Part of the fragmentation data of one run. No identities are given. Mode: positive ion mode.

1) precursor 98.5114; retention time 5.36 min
96.0092 100
87.0048 74
97.0098 26
82.9961 17
77.9977 14
88.0073 14
90.9487 8

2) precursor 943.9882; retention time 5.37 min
943.9905 100
514.8702 11
357.4361 9
196.0394 7
352.8384 7
534.1539 7
260.2104 6
321.9459 6
405.8746 6
676.9366 6
532.9691 6
761.0258 6
245.1480 6
711.9219 6
80.9481 6
854.4484 6
581.3281 5
676.3188 5

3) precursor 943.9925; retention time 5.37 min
943.9943 100
356.0544 10
80.9556 8
772.9879 8
391.2515 7
355.9153 7
203.0528 6
740.2567 6
881.4732 6
391.8476 6
590.9507 6
942.1592 6
494.9862 6
420.9024 6
222.9160 5
635.2108 5
196.9960 5
496.8255 5

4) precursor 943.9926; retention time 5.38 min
943.9927 100
642.9238 16
80.9488 15
184.0487 13
441.7459 13
729.4734 12
844.3290 12
407.2480 12
244.9393 11
248.9631 11
410.3375 11
426.2754 11
627.8414 11
286.9638 11
473.2929 11
618.1801 11
923.1523 11
939.4319 11

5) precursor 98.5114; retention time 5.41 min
87.0030 100
96.0096 70
88.0239 62
95.0097 15
77.9979 9
90.9476 6

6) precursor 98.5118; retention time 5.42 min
96.0080 100
87.0027 56
88.0224 33
97.0083 22
88.0027 18
86.9875 9
89.0024 9
79.0157 8
96.0931 4

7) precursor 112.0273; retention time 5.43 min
97.0096 100
106.0154 57
98.0072 52
107.0099 42
112.0253 37
88.0258 35
93.0197 31
97.0275 31
109.0197 20
88.0045 15
99.0025 9
100.0119 9
84.0790 8
99.0200 8
88.9467 7
90.0157 6
103.0220 5
108.0157 5

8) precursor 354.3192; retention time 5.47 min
331.3020 100
77.0055 54
313.2924 54
131.0869 44
147.0837 42
117.0728 28
95.0125 24
314.2974 19
332.3074 19
113.0257 16
149.0928 15
135.0811 14
296.2793 14
97.0428 13
354.3202 13
95.0359 13
349.3099 13
293.0368 12

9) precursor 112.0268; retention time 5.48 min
106.0142 100
97.0086 94
93.0200 69
112.0295 64
98.0044 63
107.0130 60
97.0256 55
88.0032 48
88.0223 46
109.0205 22
110.0149 22
80.0034 19
99.0197 17
89.1184 16
108.0240 15
88.9495 13
79.9895 6

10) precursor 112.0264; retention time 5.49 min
106.0146 100
97.0085 89
88.0239 51
88.0040 44
97.0270 43
89.0013 32
107.0127 32
93.0177 32
112.0270 21
108.0140 16
100.0139 15
99.0176 14
84.0123 12
109.0185 12
101.0173 12
98.0054 9
102.0256 8
79.0185 7

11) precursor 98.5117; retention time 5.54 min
96.0092 100
88.0239 63
87.0028 47
97.0093 26
95.0114 15
88.0060 14
95.9845 9
92.9423 6

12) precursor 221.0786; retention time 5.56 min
221.0764 100
193.0434 15
124.0045 13
211.9637 12
121.0994 11
183.0585 10
209.0162 10
199.9650 9
89.9422 9
215.0060 9
131.0053 8
184.0114 8
210.7916 7
219.2006 6
198.9743 5
212.0549 5

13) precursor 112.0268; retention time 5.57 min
106.0147 100
98.0067 89
97.0093 85
107.0127 59
97.0289 33
88.0032 33
88.0243 32
84.0146 12
90.0313 12
89.0041 9
93.0165 9
106.1278 6

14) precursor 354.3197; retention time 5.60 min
331.3062 100
313.2899 54
332.3101 50
131.0884 31
95.0153 29
117.0711 21
79.0203 20
295.2656 16
99.0606 15
354.3217 15
147.0813 14
93.0368 13
89.0404 13
349.3015 13
314.3246 10
115.0578 10
75.0209 8
132.0899 8

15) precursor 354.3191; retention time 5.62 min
331.3029 100
313.2923 43
314.2939 34
332.3046 30
131.0876 29
117.0734 20
95.0152 17
149.0981 16
354.3187 15
113.0279 14
93.0359 13
107.0514 12
350.3153 10
77.0018 10
153.0905 9
139.0749 9
163.1139 8
127.0912 8

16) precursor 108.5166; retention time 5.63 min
96.0084 100
87.0047 77
95.0107 56
98.0046 47
76.9980 39
78.0001 33
93.0199 28

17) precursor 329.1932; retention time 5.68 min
223.1182 100
171.0134 81
307.2107 72
329.1924 31
155.0169 30
327.2552 25
239.1139 21
95.0145 20
167.9793 14
122.0145 14
240.1184 14
138.0093 12
224.1184 12
153.0001 12
95.0859 11
257.1077 11
308.2179 10
121.0133 10

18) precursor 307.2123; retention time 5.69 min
307.2112 100
171.0141 92
223.1158 85
153.0036 45
239.1143 37
155.0181 28
137.0086 24
172.0088 18
121.0178 14
156.0209 11
173.0091 8
224.1217 7
97.0625 7
197.0666 7
262.0448 7
289.2434 7
263.0785 6
224.0879 6

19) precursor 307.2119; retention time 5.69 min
307.2113 100
171.0128 81
223.1177 77
239.1142 71
155.0192 45
153.0030 30
224.1160 24
137.0082 22
121.0122 20
240.1129 13
189.0206 10
205.1133 9
173.0078 9
156.9941 9
75.0249 8
305.2451 8
138.0081 7
172.0202 6

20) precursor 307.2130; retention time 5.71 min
307.2114 100
171.0138 88
223.1185 87
239.1135 66
155.0179 37
137.0094 33
224.1156 27
153.0043 23
173.0121 13
172.0154 11
225.1192 11
289.1998 10
121.0143 9
104.9830 6
242.1347 5
157.0116 5
156.0241 5
138.9881 5

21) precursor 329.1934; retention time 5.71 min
307.2133 100
223.1180 56
171.0117 50
153.0028 45
121.0132 31
239.1137 29
76.9979 20
224.1237 19
240.1139 15
329.1938 14
172.0018 14
155.0166 13
137.0091 12
189.0251 12
113.0781 10
240.2671 10
205.1119 9
209.0854 9

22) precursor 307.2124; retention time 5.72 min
307.2144 100
223.1180 83
171.0129 59
239.1144 53
155.0185 41
153.0020 37
137.0098 24
224.1181 17
172.0155 13
80.9477 10
121.0129 9
241.1103 8
305.2483 7
149.0176 6
153.9993 6
191.1115 6
302.2402 6
259.1342 5

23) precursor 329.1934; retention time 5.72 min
171.0136 100
307.2149 57
137.0065 54
155.0199 50
239.1140 38
329.1899 31
153.0018 31
121.0139 30
77.0055 28
273.0320 27
223.1115 24
137.1321 23
224.1182 20
222.9678 15
327.1699 15
266.9856 14
276.0854 13
116.9776 12

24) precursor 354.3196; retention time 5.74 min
331.3020 100
313.2942 56
117.0733 32
131.0886 26
332.3055 25
354.3212 23
95.0143 16
314.2986 15
147.0830 14
149.1008 12
99.0609 12
135.0816 12
107.0524 12
139.0811 10
349.3119 9
295.2860 9
79.0239 8
77.0039 8

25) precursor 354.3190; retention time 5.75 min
331.3029 100
313.2914 60
131.0866 42
332.3075 31
95.0159 29
117.0729 23
75.0247 22
349.3163 20
333.2992 18
77.0041 15
79.0200 15
147.0826 13
314.2917 12
107.0529 9
139.1499 8
271.2459 8
93.0397 8
135.0832 8

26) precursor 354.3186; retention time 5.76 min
331.3057 100
313.2959 91
332.3043 79
314.3009 58
77.0064 41
117.0745 33
147.0859 27
121.0682 26
99.0587 23
79.0202 22
95.0148 22
186.9514 21
349.3027 20
135.0848 20
295.2845 19
75.0268 18
113.0813 18
116.0550 17

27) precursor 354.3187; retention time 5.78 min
313.2934 100
331.3003 93
332.3031 30
77.0040 26
95.0156 26
147.0830 21
79.0194 20
131.0862 20
75.0263 14
161.0972 13
349.3116 12
76.0253 12
314.2914 12
330.2982 12
145.1042 11
80.0205 10
99.0618 10
295.2873 8

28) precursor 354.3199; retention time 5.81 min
331.3017 100
95.0144 33
313.2887 32
332.3088 28
131.0871 26
354.3177 22
349.3156 20
147.0858 18
149.1024 15
75.0251 14
314.2957 14
117.0705 13
111.0439 12
93.0358 12
315.2926 11
77.0030 9
257.2354 8
350.3261 7

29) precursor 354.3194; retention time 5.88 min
331.3028 100
131.0889 38
117.0733 36
313.2927 31
77.0049 27
354.3167 21
332.3077 20
79.0213 19
314.2999 16
75.0242 16
147.0849 15
95.0159 14
295.2847 13
149.0952 12
315.2907 10
93.0333 10
349.3209 9
163.1198 9

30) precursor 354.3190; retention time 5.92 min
331.2997 100
313.2921 67
131.0883 56
332.3093 34
77.0035 32
177.1247 22
147.0835 21
314.2954 20
294.8497 16
93.0404 15
95.0108 15
107.0525 14
117.0718 13
295.2714 13
257.1340 13
211.1828 12
350.3085 12
271.2393 12

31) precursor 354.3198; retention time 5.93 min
331.3019 100
313.2971 47
117.0732 38
95.0154 38
131.0893 32
75.0248 29
332.3084 28
77.0036 26
349.3109 23
354.3228 16
79.0218 13
147.0831 9
113.0264 9
156.1493 8
121.0646 8
333.2961 7
99.0614 7
224.9426 7

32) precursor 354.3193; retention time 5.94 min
331.3026 100
313.2914 40
147.0819 38
332.3031 32
95.0182 31
77.0042 31
354.3238 31
131.0883 28
135.0831 20
75.0247 19
349.3207 17
295.2806 16
149.0953 14
117.0756 14
79.0204 13
314.2937 13
332.3342 13
229.1968 11

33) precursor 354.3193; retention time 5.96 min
331.3030 100
313.2944 65
77.0047 30
95.0145 26
131.0921 25
354.3190 25
332.3098 24
314.2953 21
147.0826 19
107.0509 18
79.0197 17
349.3168 17
93.0363 15
75.0245 14
117.0719 12
295.2786 10
132.0965 10
76.0243 10

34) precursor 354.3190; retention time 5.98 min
331.3044 100
313.2913 32
77.0040 29
117.0734 24
95.0158 14
332.3073 13
131.0868 12
354.3225 12
79.0170 10
75.0265 8
244.9857 7
147.0822 7
189.1320 7
163.1496 6
325.1538 6
149.0837 6
107.0540 6
130.9999 6

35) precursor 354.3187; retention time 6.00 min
331.3039 100
77.0052 38
131.0907 34
93.0365 32
354.3145 24
349.3120 23
149.0973 22
117.0730 21
145.1048 19
147.0825 19
314.2981 18
332.3154 17
107.0528 16
313.2961 16
85.0491 16
97.0431 15
175.1096 14
79.0166 14

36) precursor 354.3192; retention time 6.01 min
331.3072 100
313.2898 77
95.0153 68
79.0196 40
332.2964 33
349.3087 30
77.0061 29
93.0370 24
97.0450 21
97.0998 20
113.0814 19
96.0149 19
109.0992 19
131.0894 18
75.0254 17
135.0853 17
167.0389 17
147.0665 16

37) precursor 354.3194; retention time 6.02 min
331.3026 100
313.2912 58
332.3050 41
131.0876 32
95.0154 31
117.0729 27
149.0958 20
354.3231 20
147.0851 19
349.3181 15
77.0044 12
75.0261 11
79.0202 11
107.0495 10
93.0378 9
145.1059 9
315.2979 7
113.0753 7

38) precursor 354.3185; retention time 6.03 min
331.3043 100
313.2926 58
117.0726 26
77.0053 24
95.0154 22
131.0900 21
332.3059 20
145.1048 18
93.0374 14
314.3022 14
149.0996 13
99.0617 13
354.3183 13
349.3113 12
79.0198 12
121.0701 11
75.0252 10
295.2726 9

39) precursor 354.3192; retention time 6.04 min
331.3017 100
313.2916 61
95.0150 47
332.3023 31
131.0887 29
117.0731 25
77.0050 23
349.3123 19
147.0832 17
107.0499 17
295.2871 16
85.1007 15
75.0263 15
79.0225 15
149.0951 13
135.0845 12
331.2596 9
121.0695 8

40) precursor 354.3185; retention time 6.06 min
331.3039 100
313.2964 41
354.3182 23
77.0032 20
131.0865 19
332.3059 18
79.0203 18
147.0842 18
117.0707 17
95.0150 16
135.0816 16
113.0273 12
295.2834 11
145.1049 11
103.0597 10
315.3022 10
177.1346 10
149.1028 10

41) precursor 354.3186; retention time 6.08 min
331.3037 100
313.2914 50
131.0879 43
314.2984 38
95.0158 30
332.3031 25
117.0722 17
147.0813 16
295.2722 14
77.0067 13
79.0203 12
145.1053 11
118.0735 11
117.0560 10
135.0820 10
349.3133 9
322.2402 7
275.1972 7

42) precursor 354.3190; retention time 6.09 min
331.3050 100
313.2909 77
131.0898 49
117.0716 39
77.0027 33
314.2869 33
332.3104 29
75.0242 25
111.0617 15
149.0944 15
349.3148 14
77.0241 13
93.0380 13
168.9918 13
95.0178 12
340.3369 12
107.0514 11
182.0360 11

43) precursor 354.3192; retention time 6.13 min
331.3038 100
313.2946 83
332.3033 42
77.0050 23
314.2982 21
117.0706 20
95.0168 17
349.3334 16
79.0212 15
147.0807 12
85.0497 12
354.3191 12
149.1004 11
326.6854 11
99.0606 10
121.0709 10
118.0731 9
131.1127 9

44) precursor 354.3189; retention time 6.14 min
331.3050 100
313.2918 52
95.0146 34
332.3057 27
131.0871 26
117.0718 25
147.0829 17
149.1023 13
121.0675 12
79.0223 10
349.3156 10
93.0384 9
295.2894 9
77.0044 8
314.2880 7
331.2383 7
163.1170 7
139.0782 7

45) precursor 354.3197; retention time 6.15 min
331.3036 100
313.2957 36
117.0718 30
95.0151 30
332.3053 28
354.3176 26
135.0829 12
147.0807 12
149.1004 12
97.0447 11
131.0902 10
349.3125 10
314.2984 9
295.2848 9
75.0249 9
153.1607 8
77.0038 8
259.2099 8

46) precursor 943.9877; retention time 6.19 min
943.9971 100
336.2998 13
550.9206 12
399.3086 12
867.4857 12
261.1492 10
477.7231 10
431.8830 9
220.9309 9
298.2169 9
572.6804 9
777.1935 9
264.9508 8
593.8800 8
586.9865 8
587.9115 8
573.2050 8
637.7744 8

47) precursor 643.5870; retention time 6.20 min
643.5852 100
171.0148 91
137.0088 38
391.3053 37
153.0019 32
155.0164 32
172.0134 27
641.4821 17
121.0138 16
392.2940 12
441.7725 12
129.0740 11
75.0264 11
293.1544 10
387.2615 10
184.0055 10
138.0084 10
146.0940 10

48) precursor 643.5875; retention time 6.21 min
643.5856 100
171.0136 85
391.3063 30
153.0039 30
155.0194 23
137.0107 15
641.4669 10
122.0156 9
501.6848 9
156.0217 9
407.2836 9
170.9878 8
228.9967 8
498.4883 7
535.7938 7
157.0014 7
121.0142 7
580.1729 7

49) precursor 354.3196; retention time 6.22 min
331.3024 100
131.0888 58
313.2898 43
117.0722 35
95.0156 31
332.3004 25
77.0024 20
121.0642 20
79.0190 19
75.0252 18
314.2941 15
135.0829 14
295.2796 14
349.3083 14
354.3201 13
129.0739 9
111.1149 9
296.2864 9

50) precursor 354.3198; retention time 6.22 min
331.3041 100
313.2931 59
131.0897 28
93.0366 25
314.2954 24
95.0143 21
75.0243 19
77.0039 19
295.2849 17
332.3092 17
117.0692 14
135.0838 13
354.3176 12
85.0439 11
139.0767 10
149.0980 10
349.3249 9
296.2852 9

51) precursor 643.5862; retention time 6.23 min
643.5865 100
153.0039 48
171.0155 40
391.3055 22
155.0198 19
121.0121 14
139.0271 12
137.0085 12
392.3103 12
480.3177 9
357.2209 9
172.0212 9
410.9139 8
147.0028 7
359.0417 7
368.2919 7
532.3710 7
538.9673 7

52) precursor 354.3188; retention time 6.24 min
331.3034 100
313.2916 58
332.3058 30
117.0723 29
349.3109 22
77.0043 22
95.0157 21
131.0893 21
354.3172 19
75.0244 15
147.0851 15
79.0223 13
314.2953 13
93.0339 12
85.1015 10
113.0253 10
107.0509 9
149.0971 9

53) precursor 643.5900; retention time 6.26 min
643.5912 100
171.0143 90
155.0177 25
391.3051 16
172.0207 15
641.4651 15
392.3175 12
121.0195 11
217.0057 10
394.3044 10
137.0066 9
229.1932 9
427.0302 9
118.9985 8
138.9847 8
156.0202 8
154.0085 7
335.8965 7

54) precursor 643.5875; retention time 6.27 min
643.5925 100
171.0141 92
391.3077 57
137.0081 47
155.0177 24
172.0137 17
173.0108 14
641.4747 13
315.2421 11
392.3042 11
331.1239 10
393.2957 10
320.8359 10
640.5118 10
282.9001 9
121.0141 9
486.7865 8
263.9454 8

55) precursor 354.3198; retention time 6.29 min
331.3053 100
95.0159 63
313.2948 47
79.0190 26
75.0259 26
131.0886 23
354.3235 22
117.0725 22
77.0048 20
93.0351 18
149.0983 18
295.2808 17
314.2928 16
275.2407 15
332.3055 13
135.0822 12
147.0804 12
121.0659 9

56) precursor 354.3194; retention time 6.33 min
331.2997 100
313.2943 57
95.0155 33
79.0203 26
354.3167 23
332.3062 22
117.0728 21
75.0251 20
135.0827 17
118.0728 17
167.1063 17
314.2953 17
131.0903 16
349.3109 16
147.0871 16
121.0648 15
149.1032 15
333.2980 11

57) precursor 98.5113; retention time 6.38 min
88.0223 100
87.0035 89
96.0069 74
88.0020 40
86.0056 29
96.0453 29
79.0192 23
96.0835 17

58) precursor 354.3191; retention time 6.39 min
331.3034 100
131.0886 26
313.2917 25
117.0721 24
332.3013 20
95.0143 16
79.0201 13
349.3090 9
97.0318 8
314.3024 8
99.0598 8
331.2660 8
75.0239 7
107.0495 7
135.0815 6
145.1045 6
99.1183 6
77.0062 6

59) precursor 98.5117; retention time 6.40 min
97.0102 100
96.0083 59
87.0039 34
88.0206 15
87.0623 13
92.9522 11
88.0022 11
96.0746 7

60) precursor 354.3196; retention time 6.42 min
331.3045 100
131.0882 26
75.0243 25
79.0177 25
117.0732 23
95.0173 20
313.2889 19
111.1179 15
107.0553 14
77.0050 13
93.0357 11
85.0492 11
147.0800 10
115.0530 10
296.2946 9
349.3109 9
97.0496 8
149.0981 7

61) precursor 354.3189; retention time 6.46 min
331.3035 100
313.2931 76
117.0711 36
332.3049 31
77.0052 28
131.0886 27
75.0266 22
147.0819 20
314.2939 17
354.3209 16
113.0770 14
349.3195 13
95.0140 11
113.0287 10
107.0553 9
275.2508 9
122.0691 8
155.1771 8

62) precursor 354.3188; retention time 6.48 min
331.3013 100
313.2926 63
135.0824 22
93.0360 20
332.3095 20
77.0047 19
75.0246 16
354.3194 16
95.0179 14
295.2814 12
314.2947 11
107.0522 11
147.0863 10
79.0208 10
131.0877 10
349.3071 8
333.3039 8
117.0692 7

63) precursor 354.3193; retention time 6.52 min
331.3028 100
313.2948 48
93.0364 30
332.3073 27
95.0165 27
131.0890 23
354.3175 22
79.0195 20
77.0053 18
107.0527 18
113.0314 15
117.0731 14
147.0853 13
135.0826 12
75.0241 12
148.0901 11
314.3038 9
129.0684 9

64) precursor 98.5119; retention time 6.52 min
97.0095 100
87.0034 57
96.0092 56
90.9469 15
87.9986 6

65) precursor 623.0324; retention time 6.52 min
623.0331 100
540.0027 78
245.9383 73
243.9429 37
558.0215 35
248.9183 31
455.9803 30
331.9521 28
475.9999 27
393.9751 26
246.9172 26
291.9466 25
155.0178 24
285.9590 22
477.9946 20
125.9926 20
206.9718 18
232.9208 18

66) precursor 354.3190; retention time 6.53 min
331.3039 100
313.2890 51
332.3081 19
93.0355 17
354.3171 16
95.0142 15
314.2881 14
77.0050 13
349.3145 11
149.0998 11
295.2823 11
125.1313 10
131.0861 10
117.0748 8
99.0592 7
113.0760 7
135.0843 7
267.1034 7

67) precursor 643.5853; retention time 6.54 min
643.5881 100
171.0133 46
155.0192 15
391.3034 14
392.3047 13
153.0036 10
122.0167 6
641.4805 5
121.0141 5
137.0076 4
156.0256 4
75.0267 3
336.2120 3
172.0014 3
394.3203 3
574.1815 3
478.7398 2
172.0205 2

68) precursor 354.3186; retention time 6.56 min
331.3036 100
313.2908 44
354.3212 33
95.0151 32
77.0050 29
75.0263 23
131.0888 22
117.0732 19
314.2929 19
332.3092 18
121.0674 11
113.0819 10
115.0572 10
93.0344 9
147.0825 9
107.0516 8
149.0993 8
195.2074 8

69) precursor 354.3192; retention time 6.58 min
331.3010 100
313.2897 48
95.0152 44
117.0723 34
332.3039 26
354.3198 24
131.0889 24
314.2911 20
93.0420 18
295.2806 17
135.0836 16
159.1195 15
349.3103 15
75.0269 14
77.0022 13
147.0845 12
145.1056 11
149.1039 11

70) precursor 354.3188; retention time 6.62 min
331.3047 100
313.2953 56
131.0886 38
117.0726 30
95.0154 27
79.0209 23
77.0053 20
354.3173 20
332.3052 18
314.2957 15
349.3164 14
147.0829 14
75.0234 13
149.0982 10
93.0355 9
163.1146 9
350.3077 8
135.0820 8

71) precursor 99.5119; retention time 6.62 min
97.0106 100
97.0266 57
88.0015 52
88.0230 34
87.0034 28
98.0077 28
79.0135 18
93.0030 12
92.9504 11
90.9453 9

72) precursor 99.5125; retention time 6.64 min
97.0088 100
88.0218 65
98.0069 39
87.0045 33
88.0054 24
89.8746 11
96.0129 10
78.9998 9
92.9471 6

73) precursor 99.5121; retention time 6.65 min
97.0095 100
88.0039 63
96.0093 30
94.9426 20
83.9971 15
87.0024 14
98.0074 12
90.9475 11
88.0674 8

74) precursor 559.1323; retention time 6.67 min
559.1311 100
223.0627 10
225.0456 5
227.0274 4
358.0665 4
357.0724 4
524.4041 4
356.0718 4
226.0437 3
359.0601 3
373.1028 3
190.9993 3
230.9347 2
358.1276 2
207.0391 2
240.1429 2
210.9989 2
283.0274 2

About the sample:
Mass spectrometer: maXis 4G
Study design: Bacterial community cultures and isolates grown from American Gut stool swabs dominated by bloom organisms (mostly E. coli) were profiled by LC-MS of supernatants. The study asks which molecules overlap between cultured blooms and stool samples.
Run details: run type: blank
Data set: AMG Bloom Attack
Accession: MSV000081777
